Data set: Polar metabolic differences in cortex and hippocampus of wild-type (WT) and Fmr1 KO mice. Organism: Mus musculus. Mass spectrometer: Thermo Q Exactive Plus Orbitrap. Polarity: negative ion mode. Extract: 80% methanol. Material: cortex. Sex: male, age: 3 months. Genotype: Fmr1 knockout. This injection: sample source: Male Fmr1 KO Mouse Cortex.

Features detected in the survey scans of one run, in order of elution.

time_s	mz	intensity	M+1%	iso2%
164	158.046	6.5e4	-	-
164	190.073	6.4e4	-	-
164	123.019	6.2e4	-	-
164	212.094	6.2e4	-	-
164	156.056	5.7e4	-	-
164	164.082	5.4e4	-	-
164	135.030	5.2e4	-	-
164	97.039	4.7e4	-	-
164	174.078	4.5e4	-	-
164	113.034	4.4e4	-	-
164	199.073	4.2e4	-	-
164	158.071	4.2e4	-	-
164	166.061	4.1e4	-	-
164	135.066	3.8e4	-	-
164	139.050	3.7e4	-	-
164	204.089	3.6e4	-	-
164	251.105	3.2e4	-	-
165	121.028	3.2e5	-	-
165	136.996	4.1e4	-	-
165	148.043	3.2e4	-	-
171	121.028	3.3e5	-	-
171	110.024	3.5e4	-	-
174	105.018	5.8e4	-	-
174	932.500	3.7e4	-	-
175	718.028	7.4e4	-	-
177	928.470	3.1e4	-	-
178	91.029	2.5e5	-	-
178	168.049	5.5e4	-	-
178	718.363	4.5e4	-	-
178	135.067	4.4e4	-	-
178	708.013	3.1e4	-	-
180	709.019	2.6e5	-	-
180	717.693	4.9e4	40	-
180	162.957	3.7e4	-	-
181	709.353	1.4e5	-	-
181	707.678	4.1e4	-	-
183	241.083	3.2e5	-	-
183	614.537	8.3e4	51	-
184	133.086	1.5e5	-	-
184	116.927	1.1e5	-	-
